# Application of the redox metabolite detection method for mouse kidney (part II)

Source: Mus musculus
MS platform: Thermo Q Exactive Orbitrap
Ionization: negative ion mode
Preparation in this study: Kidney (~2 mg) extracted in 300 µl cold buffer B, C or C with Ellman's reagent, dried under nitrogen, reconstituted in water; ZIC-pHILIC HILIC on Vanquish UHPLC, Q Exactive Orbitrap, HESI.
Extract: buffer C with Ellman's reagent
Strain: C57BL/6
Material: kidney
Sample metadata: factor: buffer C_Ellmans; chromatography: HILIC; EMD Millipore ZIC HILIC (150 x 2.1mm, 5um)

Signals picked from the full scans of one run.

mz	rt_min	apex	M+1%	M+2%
251.086	2.41	5.6e5	-	-
179.000	2.41	5.1e5	-	-
186.059	2.41	4.0e5	-	-
154.087	2.41	2.3e5	-	-
252.089	2.41	1.8e5	-	-
235.121	2.41	1.3e5	-	-
199.097	2.41	1.1e5	-	-
110.991	2.41	1.0e5	-	-
336.996	2.41	9.8e4	-	-
220.018	2.41	9.6e4	-	-
379.059	2.41	9.2e4	-	-
365.234	2.41	8.0e4	-	-
229.959	2.41	7.8e4	-	-
333.004	2.41	7.3e4	-	-
360.239	2.41	6.8e4	-	-
695.468	2.41	6.5e4	-	-
221.037	2.43	4.2e5	-	-
171.103	2.43	8.6e5	-	-
242.140	2.43	6.8e5	23	-
351.003	2.43	5.4e5	24	20
178.984	2.43	5.1e5	-	-
178.999	2.43	3.8e5	-	-
514.673	2.43	3.6e5	44	-
149.993	2.43	3.6e5	-	-
182.046	2.43	3.5e5	-	-
227.165	2.43	2.5e5	-	-
234.696	2.43	2.5e5	-	-
277.029	2.43	2.4e5	-	-
143.980	2.43	2.2e5	-	-
78.011	2.43	2.1e5	-	-
148.023	2.43	2.0e5	-	-
179.065	2.43	2.0e5	-	-
322.778	2.43	1.9e5	-	-
159.103	2.43	1.8e5	-	-
239.997	2.43	1.8e5	-	-
254.013	2.43	1.8e5	-	-
378.242	2.43	1.6e5	11	-
185.118	2.43	1.6e5	-	-
415.234	2.43	1.5e5	-	-
121.998	2.43	1.5e5	-	-
150.002	2.43	1.5e5	-	-
301.157	2.43	1.2e5	-	-
393.535	2.43	1.2e5	-	-
257.239	2.43	1.2e5	-	-
314.253	2.43	1.0e5	-	-
305.010	2.43	1.0e5	-	-
425.994	2.43	1.0e5	-	-
315.023	2.43	9.9e4	-	-
382.044	2.43	9.5e4	-	-
372.546	2.43	9.2e4	-	-
474.101	2.43	9.1e4	-	-
394.993	2.43	9.0e4	-	-
440.111	2.43	8.7e4	-	-
425.962	2.43	8.4e4	-	-
433.208	2.43	8.4e4	-	-
263.140	2.43	8.2e4	-	-
368.997	2.43	7.7e4	-	-
225.113	2.43	7.1e4	-	-
525.665	2.45	5.3e5	56	-
255.160	2.45	4.6e5	-	-
423.965	2.45	2.3e5	-	-
500.657	2.45	1.4e5	59	-
471.992	2.45	1.3e5	-	-
389.218	2.45	1.2e5	-	-
193.035	2.46	5.9e5	-	-
129.056	2.46	5.8e5	-	-
461.041	2.46	5.7e5	25	-
392.102	2.46	5.2e5	-	-
141.983	2.46	4.9e5	-	-
107.061	2.46	4.7e5	-	-
214.108	2.46	4.6e5	-	-
229.156	2.46	4.3e5	18	-
501.664	2.46	3.9e5	45	-
399.086	2.46	3.7e5	-	-
244.497	2.46	3.6e5	-	-
178.966	2.46	3.3e5	-	-
513.665	2.46	3.2e5	46	-
112.986	2.46	3.0e5	-	-
105.936	2.46	2.9e5	-	-
525.161	2.46	2.8e5	-	-
213.497	2.46	2.6e5	-	-
401.218	2.46	2.6e5	-	-
197.012	2.46	2.3e5	-	-
537.664	2.46	2.3e5	-	-
209.990	2.46	2.1e5	-	-
848.605	2.46	2.0e5	-	-
136.053	2.46	1.9e5	-	-
168.012	2.46	1.8e5	-	-
135.986	2.46	1.7e5	-	-
402.222	2.46	1.6e5	-	-
257.487	2.46	1.6e5	-	-
442.091	2.46	1.6e5	-	-
332.165	2.46	1.6e5	-	-
382.551	2.46	1.6e5	66	-
381.124	2.46	1.5e5	-	-
513.161	2.46	1.5e5	-	-
384.596	2.46	1.4e5	-	-
487.649	2.46	1.4e5	-	-
224.986	2.46	1.4e5	-	-
259.033	2.46	1.4e5	-	-
277.075	2.46	1.3e5	-	-
419.617	2.46	1.3e5	-	-
646.987	2.46	1.3e5	-	-
499.649	2.46	1.3e5	-	-
342.988	2.46	1.3e5	-	-
560.993	2.46	1.2e5	-	-
347.135	2.46	1.2e5	-	-
407.281	2.46	1.2e5	-	-
273.170	2.46	1.1e5	-	-
740.524	2.46	1.1e5	-	-
334.051	2.46	1.1e5	-	-
401.082	2.46	1.1e5	-	-
512.654	2.46	1.1e5	-	-
392.603	2.46	1.0e5	-	-
220.493	2.46	9.9e4	-	-
229.023	2.46	9.6e4	-	-
436.079	2.46	9.6e4	-	-
227.071	2.46	9.1e4	-	-
528.687	2.46	9.0e4	-	-
671.470	2.46	8.7e4	-	-
238.064	2.46	8.3e4	-	-
307.082	2.46	8.2e4	-	-
415.198	2.46	8.2e4	-	-
301.217	2.46	7.9e4	-	-
314.440	2.46	7.8e4	-	-
347.223	2.46	7.8e4	-	-
486.641	2.46	7.6e4	-	-
314.107	2.46	7.4e4	-	-
223.028	2.46	7.1e4	-	-
397.070	2.46	6.9e4	-	-
333.033	2.46	6.5e4	-	-
385.035	2.48	3.2e5	7	-
420.624	2.48	7.8e4	-	-
638.088	2.48	7.4e4	-	-
149.036	2.48	5.9e5	-	-
157.087	2.48	3.2e5	-	-
381.543	2.48	2.3e5	-	-
276.667	2.48	1.7e5	45	-
149.991	2.48	1.4e5	-	-
394.118	2.48	1.3e5	-	-
238.128	2.48	1.2e5	-	-
105.019	2.48	1.0e5	-	-
226.181	2.48	1.0e5	-	-
264.043	2.48	9.5e4	-	-
269.176	2.48	8.9e4	-	-
255.698	2.48	8.5e4	-	-
377.588	2.48	8.5e4	-	-
699.500	2.48	6.9e4	-	-
283.049	2.51	2.4e5	-	-
871.595	2.51	1.9e5	-	-
885.554	2.51	1.8e5	-	-
873.675	2.51	1.2e5	-	-
490.881	2.51	1.1e5	-	-
553.337	2.51	1.1e5	-	-
387.202	2.51	9.1e4	-	-
255.366	2.51	8.7e4	-	-
267.160	2.51	8.3e4	-	-
340.204	2.51	7.9e4	-	-
285.046	2.51	6.9e4	-	-
440.953	2.51	6.8e4	-	-
390.160	2.51	6.7e4	-	-
257.239	2.51	6.6e4	-	-
276.165	2.53	5.5e5	14	-
90.971	2.53	1.3e5	-	-
405.263	2.53	9.3e4	-	-
307.082	2.53	7.2e4	-	-
222.026	2.56	7.2e5	-	-
822.581	2.56	1.9e5	-	-
95.014	2.56	1.4e5	-	-
309.279	2.56	8.8e4	-	-
242.220	2.56	8.2e4	-	-
224.082	2.56	7.5e4	-	-
75.009	2.58	1.4e5	-	-
174.987	2.58	1.3e5	-	-
121.998	2.58	1.2e5	-	-
171.066	2.58	1.2e5	-	-
145.123	2.58	9.1e4	-	-
116.934	2.58	8.9e4	-	-
235.091	2.58	8.1e4	-	-
740.525	2.58	8.1e4	-	-
221.037	2.58	7.7e4	-	-
277.217	2.58	7.5e4	-	-
224.022	2.58	7.1e4	-	-
396.948	2.58	6.5e4	-	-
337.991	2.60	2.5e5	4	19
165.992	2.60	1.2e5	-	-
155.108	2.60	1.1e5	-	-
790.542	2.60	1.0e5	-	-
96.970	2.60	1.0e5	-	-
414.945	2.60	9.5e4	-	-
149.000	2.63	4.3e5	-	-
158.127	2.63	1.3e5	-	-
223.029	2.63	9.9e4	-	-
255.160	2.63	9.5e4	-	-
306.019	2.63	9.2e4	-	-
149.097	2.63	7.6e4	-	-
319.140	2.63	6.8e4	-	-
606.974	2.65	6.8e4	-	-
171.998	2.65	6.1e5	-	-
149.994	2.65	4.5e5	-	-
